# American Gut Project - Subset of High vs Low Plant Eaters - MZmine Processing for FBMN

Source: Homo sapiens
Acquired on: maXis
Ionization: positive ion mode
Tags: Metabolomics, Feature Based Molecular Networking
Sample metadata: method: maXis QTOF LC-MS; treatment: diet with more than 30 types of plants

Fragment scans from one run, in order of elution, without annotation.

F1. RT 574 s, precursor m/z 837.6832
311.2956 = 2 / 312.2987 = 2 / 553.4138 = 1 / 833.7305 = 1 / 835.5764 = 1 / 837.6829 = 100

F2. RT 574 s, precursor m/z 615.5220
149.0744 = 5 / 227.2023 = 62 / 228.2047 = 11 / 255.2343 = 42 / 256.2316 = 5 / 283.2643 = 100 / 284.2708 = 16 / 285.2699 = 5 / 311.2908 = 5 / 613.3409 = 9

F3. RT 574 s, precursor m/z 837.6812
227.1947 = 1 / 283.2627 = 1 / 311.2898 = 1 / 312.2994 = 1 / 553.1036 = 1 / 553.4115 = 1 / 833.7507 = 1 / 835.5757 = 1 / 835.6262 = 1 / 837.6833 = 100

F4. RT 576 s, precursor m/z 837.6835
116.1122 = 1 / 242.1089 = 1 / 311.2986 = 5 / 312.2994 = 1 / 351.2543 = 1 / 826.0869 = 1 / 833.7217 = 1 / 834.7262 = 1 / 835.7336 = 1 / 837.6833 = 100

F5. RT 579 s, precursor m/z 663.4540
327.0771 = 23 / 383.1417 = 26 / 439.2041 = 48 / 440.2089 = 14 / 495.2690 = 32 / 496.2737 = 14 / 551.3306 = 23 / 607.3936 = 77 / 608.3969 = 33 / 663.4572 = 100

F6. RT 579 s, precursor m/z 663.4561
251.0480 = 14 / 327.0797 = 28 / 383.1430 = 29 / 439.2042 = 58 / 495.2644 = 43 / 496.2724 = 17 / 551.3284 = 31 / 607.3945 = 81 / 608.3939 = 30 / 663.4581 = 100

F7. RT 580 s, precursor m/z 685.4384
311.2967 = 12 / 384.1456 = 3 / 553.3386 = 2 / 562.5399 = 3 / 624.3754 = 3 / 664.4590 = 3 / 670.6069 = 4 / 682.5494 = 3 / 683.4311 = 4 / 685.4393 = 100

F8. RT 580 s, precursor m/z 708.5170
327.0828 = 22 / 383.1449 = 18 / 439.2100 = 25 / 495.2632 = 86 / 496.2744 = 21 / 551.3399 = 22 / 607.3918 = 20 / 663.4541 = 100 / 664.4572 = 43 / 708.5183 = 14

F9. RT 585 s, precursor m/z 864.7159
227.1953 = 7 / 255.2318 = 28 / 283.2643 = 11 / 284.2620 = 4 / 309.2797 = 8 / 311.2935 = 14 / 406.3127 = 4 / 533.2562 = 7 / 593.2744 = 4 / 864.7175 = 100

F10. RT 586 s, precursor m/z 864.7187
227.1988 = 13 / 255.1548 = 3 / 255.2319 = 18 / 283.2677 = 6 / 309.2758 = 4 / 311.2912 = 9 / 445.2040 = 3 / 447.2160 = 4 / 862.6880 = 3 / 864.7156 = 100

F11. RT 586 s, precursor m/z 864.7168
227.2009 = 3 / 255.2321 = 10 / 283.2624 = 8 / 309.2758 = 6 / 311.2953 = 6 / 312.2949 = 5 / 639.4301 = 3 / 862.6781 = 3 / 862.7216 = 5 / 864.7170 = 100

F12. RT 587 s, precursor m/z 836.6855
109.1005 = 8 / 227.2021 = 95 / 228.2042 = 14 / 255.2338 = 45 / 256.2345 = 18 / 283.2660 = 53 / 311.2504 = 7 / 311.2957 = 100 / 312.3004 = 16 / 836.6811 = 89

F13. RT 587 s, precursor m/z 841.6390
227.1983 = 1 / 255.2333 = 1 / 283.2596 = 1 / 311.2968 = 1 / 312.3003 = 1 / 837.6762 = 2 / 838.6945 = 1 / 841.6392 = 100

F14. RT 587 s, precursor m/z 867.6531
227.2026 = 3 / 255.2305 = 7 / 460.2283 = 5 / 533.2437 = 5 / 534.2532 = 4 / 592.2725 = 7 / 593.2846 = 5 / 864.7103 = 16 / 865.7133 = 13 / 867.6542 = 100

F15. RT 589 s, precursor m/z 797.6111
255.2321 = 1 / 283.2606 = 1 / 793.6628 = 2 / 794.6614 = 2 / 795.6659 = 1 / 797.6121 = 100

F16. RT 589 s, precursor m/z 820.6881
227.1982 = 15 / 255.2305 = 14 / 256.2340 = 3 / 283.2612 = 16 / 311.2922 = 9 / 721.8599 = 3 / 724.8775 = 3 / 817.6837 = 3 / 818.6697 = 4 / 820.6880 = 100

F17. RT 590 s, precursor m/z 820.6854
226.1593 = 2 / 227.2000 = 7 / 255.2294 = 14 / 283.2631 = 8 / 309.2789 = 4 / 311.2944 = 7 / 816.7230 = 3 / 817.7227 = 2 / 818.6699 = 5 / 820.6885 = 100

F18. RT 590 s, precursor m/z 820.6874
227.1999 = 8 / 228.2013 = 2 / 255.2309 = 9 / 283.2600 = 3 / 284.2604 = 3 / 309.2833 = 7 / 311.2947 = 4 / 315.2530 = 2 / 818.6671 = 5 / 820.6895 = 100

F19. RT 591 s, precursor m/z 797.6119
228.2025 = 1 / 255.2316 = 1 / 311.2910 = 1 / 312.3014 = 1 / 513.3401 = 1 / 793.6533 = 16 / 794.6585 = 12 / 795.6573 = 5 / 797.6108 = 100

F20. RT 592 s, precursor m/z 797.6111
283.2617 = 1 / 312.3009 = 2 / 513.3345 = 1 / 514.3389 = 1 / 793.6533 = 38 / 794.6548 = 35 / 794.8480 = 1 / 795.6613 = 12 / 796.0187 = 1 / 797.6108 = 100

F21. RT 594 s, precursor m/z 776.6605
227.2018 = 14 / 228.2096 = 4 / 255.2319 = 14 / 256.2361 = 4 / 283.2672 = 7 / 309.2816 = 6 / 311.2940 = 12 / 312.3002 = 7 / 774.6422 = 3 / 776.6621 = 100

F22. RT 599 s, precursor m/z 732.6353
117.0884 = 7 / 145.0984 = 7 / 175.1298 = 5 / 227.2024 = 39 / 255.2343 = 11 / 283.2647 = 20 / 309.2796 = 12 / 311.2911 = 18 / 730.5250 = 5 / 732.6331 = 100

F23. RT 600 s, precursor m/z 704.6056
227.2015 = 90 / 228.2059 = 19 / 255.2311 = 100 / 256.2356 = 27 / 283.2658 = 82 / 284.2679 = 9 / 311.2959 = 75 / 312.3006 = 9 / 687.5693 = 9 / 704.6006 = 32

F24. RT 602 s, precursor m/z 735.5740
227.1971 = 1 / 255.2302 = 2 / 283.2641 = 2 / 311.2898 = 2 / 507.3714 = 2 / 732.5031 = 1 / 732.6353 = 11 / 733.6378 = 6 / 733.9585 = 1 / 735.5745 = 100

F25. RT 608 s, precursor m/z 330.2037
124.0867 = 38 / 148.0843 = 17 / 165.1106 = 36 / 197.8928 = 15 / 207.1264 = 34 / 226.8923 = 33 / 254.8843 = 21 / 264.8922 = 16 / 282.8795 = 100 / 284.8800 = 27

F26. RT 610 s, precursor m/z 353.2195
124.0848 = 35 / 140.9851 = 10 / 148.0861 = 32 / 184.1675 = 15 / 229.0383 = 14 / 230.1413 = 100 / 231.1443 = 36 / 268.8923 = 10 / 288.8768 = 14 / 298.8204 = 10

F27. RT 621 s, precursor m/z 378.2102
151.0182 = 10 / 187.0021 = 9 / 331.2166 = 13 / 335.1646 = 67 / 336.1608 = 13 / 337.1798 = 16 / 338.1847 = 13 / 353.1788 = 27 / 355.1931 = 100 / 356.1938 = 35

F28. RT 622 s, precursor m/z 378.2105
163.0170 = 9 / 227.0541 = 10 / 246.8062 = 9 / 333.1544 = 13 / 335.1640 = 29 / 336.1705 = 18 / 353.1811 = 27 / 354.1931 = 19 / 355.1946 = 100 / 356.2019 = 14

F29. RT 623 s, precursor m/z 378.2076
179.0187 = 6 / 255.0620 = 6 / 255.2392 = 6 / 332.8660 = 6 / 333.1526 = 9 / 335.1648 = 29 / 337.1816 = 22 / 353.1836 = 22 / 355.1916 = 100 / 356.1964 = 15

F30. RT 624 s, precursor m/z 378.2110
151.0206 = 19 / 269.0854 = 17 / 327.8767 = 14 / 333.1660 = 20 / 335.1693 = 60 / 336.1732 = 15 / 337.1803 = 27 / 353.1783 = 38 / 355.1917 = 100 / 356.1957 = 30

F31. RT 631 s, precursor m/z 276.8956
169.9350 = 46 / 186.9339 = 25 / 204.9468 = 27 / 213.8855 = 27 / 213.9226 = 60 / 215.9012 = 59 / 229.9945 = 26 / 231.9379 = 32 / 253.8796 = 100 / 254.8845 = 28

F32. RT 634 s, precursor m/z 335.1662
183.0049 = 24 / 226.8961 = 29 / 227.0585 = 19 / 227.1968 = 21 / 241.8617 = 21 / 253.8800 = 22 / 254.8845 = 21 / 291.1255 = 26 / 333.1561 = 41 / 335.1705 = 100

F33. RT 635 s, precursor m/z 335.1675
130.9769 = 24 / 226.8925 = 41 / 238.0648 = 20 / 269.0891 = 28 / 283.8829 = 20 / 289.8786 = 21 / 309.8709 = 36 / 310.8691 = 21 / 333.1695 = 24 / 335.1718 = 100

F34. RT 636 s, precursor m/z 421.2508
335.1674 = 17 / 337.1880 = 16 / 353.1750 = 26 / 355.1930 = 100 / 356.2096 = 28 / 357.2069 = 28 / 375.0489 = 16 / 375.2193 = 69 / 376.2117 = 18 / 393.2268 = 21

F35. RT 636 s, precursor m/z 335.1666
159.9716 = 21 / 180.8866 = 20 / 253.8846 = 29 / 281.8802 = 19 / 282.8819 = 16 / 307.3037 = 15 / 314.8602 = 20 / 326.8149 = 14 / 333.1504 = 23 / 335.1648 = 100

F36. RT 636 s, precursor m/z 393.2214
149.0228 = 20 / 167.0470 = 21 / 266.9525 = 16 / 269.0855 = 22 / 325.1444 = 30 / 327.1617 = 15 / 329.1770 = 41 / 330.1800 = 17 / 347.1911 = 100 / 365.1982 = 45

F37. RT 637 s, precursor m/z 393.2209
155.0189 = 17 / 256.8853 = 21 / 281.8221 = 18 / 309.1514 = 21 / 328.1705 = 16 / 329.1668 = 24 / 336.8462 = 20 / 347.1913 = 100 / 348.1935 = 19 / 365.1985 = 56

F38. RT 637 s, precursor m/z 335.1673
125.9960 = 24 / 134.9890 = 24 / 173.8685 = 32 / 217.8544 = 18 / 248.8496 = 20 / 283.1022 = 28 / 307.8547 = 19 / 313.9698 = 20 / 333.1526 = 25 / 335.1707 = 100

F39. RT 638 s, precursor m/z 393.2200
142.9810 = 28 / 149.0231 = 38 / 307.1304 = 22 / 323.1339 = 21 / 329.1736 = 61 / 345.1925 = 24 / 347.1917 = 100 / 348.1934 = 23 / 365.1976 = 56 / 366.2031 = 29

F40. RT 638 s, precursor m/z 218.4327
108.9566 = 39 / 113.9625 = 45 / 131.9742 = 100 / 132.9762 = 51 / 148.9536 = 54 / 148.9809 = 46 / 168.9231 = 49 / 170.9443 = 62 / 194.9942 = 62 / 199.0492 = 43

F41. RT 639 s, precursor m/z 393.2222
149.0233 = 24 / 311.1667 = 16 / 327.1667 = 22 / 329.1784 = 36 / 336.1759 = 18 / 345.1939 = 23 / 347.1914 = 100 / 348.1877 = 31 / 365.2025 = 71 / 370.2091 = 18

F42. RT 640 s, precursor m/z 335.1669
144.9629 = 25 / 152.0201 = 24 / 165.0391 = 24 / 208.8819 = 47 / 226.8932 = 77 / 254.8848 = 38 / 268.8679 = 24 / 289.8701 = 24 / 333.1492 = 43 / 335.1684 = 100

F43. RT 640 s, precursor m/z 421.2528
138.9841 = 25 / 154.9772 = 25 / 175.0056 = 27 / 257.0903 = 25 / 353.1784 = 59 / 355.1969 = 89 / 357.2050 = 59 / 375.2177 = 100 / 377.2272 = 28 / 393.2276 = 44

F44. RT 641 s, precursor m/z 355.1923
79.0526 = 28 / 138.9852 = 23 / 269.8509 = 27 / 304.8716 = 24 / 306.8770 = 20 / 331.8592 = 100 / 333.8410 = 21 / 337.8329 = 28 / 353.1756 = 21 / 355.1974 = 56

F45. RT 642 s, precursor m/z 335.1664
179.8803 = 14 / 253.8745 = 12 / 254.8878 = 12 / 281.8780 = 14 / 282.8939 = 17 / 286.8764 = 26 / 314.1369 = 12 / 333.1553 = 22 / 333.1709 = 23 / 335.1676 = 100

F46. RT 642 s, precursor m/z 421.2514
141.0021 = 16 / 267.9098 = 16 / 337.1732 = 15 / 353.1882 = 16 / 355.1912 = 100 / 356.1932 = 21 / 357.2051 = 35 / 373.2248 = 18 / 375.2200 = 64 / 393.2281 = 17

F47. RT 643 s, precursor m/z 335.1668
116.9635 = 29 / 151.9917 = 35 / 189.0088 = 22 / 226.8898 = 33 / 227.1947 = 43 / 257.0803 = 22 / 266.8631 = 27 / 286.8783 = 46 / 333.1544 = 40 / 335.1649 = 100

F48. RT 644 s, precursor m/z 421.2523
151.0197 = 22 / 331.2134 = 28 / 335.1650 = 43 / 337.1824 = 24 / 353.1840 = 21 / 355.1928 = 100 / 356.1950 = 16 / 357.2087 = 37 / 374.2374 = 18 / 375.2144 = 58

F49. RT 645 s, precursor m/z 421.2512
164.9976 = 16 / 186.9980 = 16 / 227.1998 = 18 / 335.1602 = 26 / 353.1725 = 22 / 355.1961 = 50 / 358.2123 = 16 / 375.2163 = 100 / 376.2227 = 24 / 393.2252 = 34

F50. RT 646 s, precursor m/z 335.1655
178.0104 = 23 / 198.8991 = 28 / 227.0496 = 23 / 228.8633 = 18 / 259.0393 = 18 / 282.8808 = 22 / 286.8735 = 22 / 293.8775 = 20 / 333.1531 = 31 / 335.1672 = 100

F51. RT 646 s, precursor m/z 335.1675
83.0767 = 23 / 112.9661 = 22 / 132.9589 = 21 / 141.0001 = 34 / 196.9093 = 23 / 218.0439 = 22 / 226.8946 = 34 / 255.0636 = 28 / 282.8818 = 27 / 335.1637 = 100

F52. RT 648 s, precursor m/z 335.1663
138.9814 = 24 / 227.2005 = 19 / 253.8760 = 20 / 254.8877 = 21 / 256.0735 = 20 / 266.8636 = 20 / 289.8867 = 23 / 314.1443 = 20 / 333.1549 = 52 / 335.1676 = 100

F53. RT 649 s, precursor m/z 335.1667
161.9955 = 23 / 237.0353 = 18 / 254.8848 = 20 / 266.8591 = 28 / 282.8812 = 33 / 283.8839 = 19 / 309.8754 = 23 / 332.1465 = 27 / 333.1490 = 45 / 335.1673 = 100

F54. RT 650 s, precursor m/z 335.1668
151.0208 = 14 / 165.0025 = 9 / 171.9922 = 10 / 225.0202 = 9 / 226.8960 = 15 / 253.8863 = 9 / 282.8804 = 10 / 309.8678 = 10 / 333.1504 = 30 / 335.1665 = 100

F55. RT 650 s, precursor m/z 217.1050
113.9638 = 20 / 131.9937 = 21 / 142.9434 = 11 / 176.9852 = 11 / 188.9284 = 12 / 190.0202 = 12 / 192.9647 = 11 / 203.9160 = 14 / 207.9440 = 16 / 217.1059 = 100

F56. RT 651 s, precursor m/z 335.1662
195.0792 = 12 / 226.8918 = 13 / 227.2028 = 13 / 248.7446 = 13 / 255.0671 = 12 / 286.8778 = 28 / 291.1278 = 14 / 309.1396 = 21 / 333.1497 = 39 / 335.1678 = 100

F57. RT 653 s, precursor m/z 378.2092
199.0162 = 8 / 331.1411 = 9 / 333.1700 = 15 / 335.1669 = 48 / 336.1704 = 11 / 337.1806 = 19 / 353.1754 = 23 / 354.1975 = 9 / 355.1948 = 100 / 356.1992 = 24

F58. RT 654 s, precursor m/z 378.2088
269.0822 = 5 / 333.1548 = 8 / 335.1679 = 52 / 336.1594 = 5 / 337.1790 = 19 / 351.1701 = 5 / 353.1869 = 16 / 354.1891 = 5 / 355.1931 = 100 / 356.1955 = 29

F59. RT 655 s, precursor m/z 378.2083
314.8608 = 6 / 334.1621 = 5 / 335.1660 = 54 / 336.1696 = 12 / 337.1807 = 12 / 338.1831 = 5 / 353.1778 = 30 / 354.1888 = 7 / 355.1932 = 100 / 356.1946 = 29

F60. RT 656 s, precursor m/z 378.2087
281.0985 = 5 / 333.1506 = 7 / 334.1602 = 5 / 335.1668 = 33 / 336.1675 = 6 / 337.1770 = 15 / 353.1893 = 15 / 354.1815 = 10 / 355.1928 = 100 / 356.1951 = 24

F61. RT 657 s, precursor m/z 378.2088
138.9863 = 6 / 333.1784 = 11 / 335.1646 = 51 / 336.1678 = 14 / 337.1837 = 12 / 338.1832 = 6 / 353.1786 = 21 / 354.1822 = 10 / 355.1930 = 100 / 356.1952 = 37

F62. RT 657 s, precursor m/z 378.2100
314.8531 = 7 / 334.1549 = 6 / 335.1682 = 46 / 336.1693 = 17 / 337.1817 = 17 / 338.1790 = 5 / 351.1602 = 7 / 353.1721 = 15 / 355.1926 = 100 / 356.1979 = 22

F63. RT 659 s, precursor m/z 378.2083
333.1732 = 12 / 335.1681 = 31 / 336.1657 = 9 / 337.1804 = 16 / 338.1893 = 5 / 351.1834 = 6 / 353.1776 = 11 / 355.1929 = 100 / 356.1959 = 20 / 357.1976 = 6

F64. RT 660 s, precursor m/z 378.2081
330.8672 = 5 / 332.8695 = 6 / 335.1687 = 28 / 336.1690 = 13 / 337.1809 = 13 / 338.1845 = 7 / 353.1779 = 17 / 354.1763 = 8 / 355.1911 = 100 / 356.1938 = 22

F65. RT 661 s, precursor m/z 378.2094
164.9974 = 5 / 333.1537 = 7 / 335.1645 = 28 / 336.1684 = 11 / 337.1811 = 7 / 353.1876 = 22 / 354.1943 = 5 / 355.1918 = 100 / 356.1946 = 14 / 357.2136 = 5

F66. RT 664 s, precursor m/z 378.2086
155.0149 = 6 / 165.0012 = 9 / 333.1621 = 7 / 335.1635 = 48 / 336.1707 = 14 / 337.1818 = 17 / 353.1817 = 25 / 354.1805 = 10 / 355.1923 = 100 / 356.1938 = 25

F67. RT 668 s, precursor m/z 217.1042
133.9247 = 12 / 140.9789 = 10 / 143.9913 = 15 / 144.9574 = 17 / 173.1001 = 17 / 175.9702 = 12 / 178.0079 = 10 / 185.0812 = 13 / 190.9598 = 12 / 217.1041 = 100

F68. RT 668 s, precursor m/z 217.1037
74.9313 = 11 / 128.9507 = 7 / 148.9885 = 7 / 151.9382 = 8 / 154.9884 = 9 / 165.9995 = 11 / 166.9458 = 10 / 192.9903 = 7 / 215.1317 = 7 / 217.1061 = 100

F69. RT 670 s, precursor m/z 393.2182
126.9857 = 29 / 149.0215 = 73 / 193.0342 = 24 / 198.8999 = 25 / 249.0867 = 22 / 269.0812 = 33 / 327.1610 = 40 / 329.1730 = 25 / 347.1924 = 100 / 365.1993 = 52

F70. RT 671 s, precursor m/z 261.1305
85.0989 = 9 / 116.9414 = 9 / 184.9634 = 13 / 207.8943 = 9 / 213.9820 = 11 / 214.9324 = 10 / 217.0294 = 10 / 235.1360 = 9 / 237.9551 = 13 / 261.1334 = 100

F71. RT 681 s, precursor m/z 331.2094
143.9475 = 12 / 202.9776 = 12 / 203.8762 = 12 / 210.0367 = 14 / 226.8938 = 25 / 227.1973 = 25 / 235.0706 = 12 / 261.2466 = 13 / 329.2002 = 26 / 331.2114 = 100

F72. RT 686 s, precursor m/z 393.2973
149.0212 = 17 / 272.0322 = 7 / 309.0108 = 7 / 309.1660 = 7 / 329.1721 = 10 / 335.1637 = 11 / 347.1846 = 23 / 379.1521 = 9 / 391.2209 = 8 / 393.2965 = 100

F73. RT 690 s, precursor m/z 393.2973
113.1388 = 20 / 149.0268 = 16 / 152.9620 = 17 / 228.1354 = 15 / 272.0056 = 17 / 295.0311 = 17 / 345.8371 = 16 / 347.1795 = 27 / 347.8653 = 20 / 393.2982 = 100

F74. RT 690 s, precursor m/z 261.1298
84.0794 = 15 / 115.0464 = 6 / 155.1521 = 16 / 168.9291 = 15 / 200.1639 = 13 / 259.1082 = 10 / 261.1329 = 100

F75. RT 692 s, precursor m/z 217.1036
133.9231 = 9 / 139.0689 = 10 / 151.9389 = 21 / 193.9762 = 5 / 207.9398 = 11 / 217.1033 = 100

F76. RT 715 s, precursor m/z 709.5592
97.1038 = 4 / 184.0759 = 7 / 203.1643 = 3 / 227.2018 = 5 / 255.2351 = 7 / 534.5236 = 26 / 535.5229 = 6 / 536.5341 = 7 / 707.4926 = 5 / 709.5564 = 100

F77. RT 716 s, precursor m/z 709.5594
184.0711 = 15 / 255.2328 = 9 / 309.2833 = 9 / 351.6707 = 4 / 534.5391 = 10 / 535.5237 = 8 / 536.5369 = 4 / 537.5223 = 4 / 699.4589 = 4 / 709.5574 = 100

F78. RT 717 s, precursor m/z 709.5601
184.0749 = 25 / 255.2281 = 10 / 283.2596 = 7 / 309.2769 = 7 / 311.2940 = 6 / 534.5262 = 30 / 535.5396 = 8 / 536.5458 = 17 / 707.5057 = 8 / 709.5596 = 100

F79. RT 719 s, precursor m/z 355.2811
83.0820 = 15 / 131.0914 = 12 / 133.0795 = 16 / 175.8147 = 20 / 242.0243 = 17 / 270.2375 = 16 / 331.3059 = 18 / 348.8268 = 13 / 353.1553 = 18 / 355.2851 = 100

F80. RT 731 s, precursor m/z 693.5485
313.2846 = 7 / 326.3023 = 5 / 520.5152 = 5 / 522.5237 = 11 / 534.5227 = 9 / 551.5336 = 5 / 552.5328 = 100 / 553.5401 = 35 / 554.5459 = 5 / 693.5573 = 11

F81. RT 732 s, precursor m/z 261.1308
116.0710 = 7 / 134.0754 = 10 / 189.8555 = 7 / 223.9451 = 11 / 226.8962 = 20 / 236.8803 = 6 / 239.0751 = 9 / 244.1712 = 4 / 254.8845 = 6 / 261.1325 = 100

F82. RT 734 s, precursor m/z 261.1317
86.0998 = 15 / 104.0189 = 39 / 124.0849 = 9 / 142.1296 = 10 / 171.1172 = 8 / 208.8872 = 9 / 227.8961 = 8 / 231.8979 = 13 / 259.1200 = 8 / 261.1289 = 100

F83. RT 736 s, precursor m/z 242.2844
85.0983 = 11 / 100.0763 = 7 / 127.1511 = 5 / 145.9845 = 4 / 187.0273 = 6 / 200.9815 = 7 / 208.8793 = 7 / 211.0986 = 6 / 225.1525 = 6 / 242.2858 = 100

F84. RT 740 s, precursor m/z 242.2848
86.0968 = 8 / 149.9602 = 5 / 189.8725 = 7 / 206.8587 = 6 / 208.0248 = 4 / 209.8841 = 7 / 225.1365 = 7 / 231.8974 = 14 / 237.8788 = 6 / 242.2848 = 100

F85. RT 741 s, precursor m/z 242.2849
113.9557 = 100 / 118.9399 = 53 / 159.0932 = 60 / 181.1551 = 74 / 200.8674 = 62 / 223.1738 = 45 / 224.2071 = 25 / 226.8961 = 64

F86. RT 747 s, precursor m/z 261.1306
94.9426 = 12 / 107.0911 = 11 / 157.9669 = 9 / 161.9072 = 9 / 165.9813 = 12 / 187.0762 = 14 / 199.8846 = 10 / 224.9034 = 9 / 254.9546 = 8 / 261.1310 = 100

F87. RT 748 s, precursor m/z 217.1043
105.0344 = 10 / 122.9522 = 8 / 135.9247 = 8 / 152.0237 = 10 / 167.0037 = 5 / 174.9521 = 13 / 177.0231 = 8 / 215.0836 = 6 / 217.1031 = 100

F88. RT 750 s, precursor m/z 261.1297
113.0235 = 17 / 128.9542 = 15 / 136.0775 = 18 / 140.9842 = 14 / 146.9952 = 15 / 168.9678 = 17 / 190.8752 = 17 / 208.8831 = 17 / 244.9074 = 15 / 261.1282 = 100

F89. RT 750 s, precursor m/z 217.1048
133.9737 = 9 / 138.9544 = 11 / 139.9889 = 9 / 151.9356 = 17 / 153.9400 = 12 / 184.9358 = 14 / 192.9167 = 7 / 192.9621 = 8 / 194.9374 = 9 / 217.1016 = 100

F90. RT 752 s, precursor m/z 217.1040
135.1143 = 10 / 135.9284 = 15 / 151.9402 = 20 / 155.0010 = 12 / 169.9481 = 11 / 173.1313 = 10 / 183.0098 = 11 / 192.9625 = 10 / 198.1434 = 11 / 217.1072 = 100

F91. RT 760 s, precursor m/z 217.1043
110.9123 = 9 / 128.9600 = 10 / 133.9331 = 17 / 144.0408 = 11 / 151.9421 = 20 / 155.0275 = 11 / 164.9254 = 10 / 174.9660 = 12 / 182.9762 = 11 / 217.1021 = 100

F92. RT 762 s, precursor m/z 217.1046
84.9572 = 14 / 123.0331 = 12 / 131.9748 = 11 / 140.9568 = 13 / 148.9901 = 13 / 151.9339 = 22 / 162.1074 = 12 / 171.9480 = 12 / 215.0861 = 12 / 217.1021 = 100

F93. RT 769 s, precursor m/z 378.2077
188.0124 = 14 / 227.2072 = 15 / 332.3547 = 16 / 333.1531 = 22 / 335.1648 = 79 / 337.1753 = 14 / 353.1785 = 16 / 355.1907 = 100 / 356.1861 = 18 / 357.2034 = 16

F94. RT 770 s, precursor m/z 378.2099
162.9707 = 10 / 201.0401 = 9 / 236.0479 = 10 / 332.8750 = 12 / 335.1680 = 43 / 337.1784 = 13 / 353.1709 = 17 / 355.1927 = 100 / 356.1999 = 28 / 357.1902 = 18

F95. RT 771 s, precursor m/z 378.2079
139.9908 = 9 / 165.0354 = 11 / 222.0636 = 15 / 294.9744 = 10 / 333.1617 = 11 / 335.1659 = 12 / 337.1796 = 23 / 354.1826 = 22 / 355.1920 = 100 / 356.1978 = 30
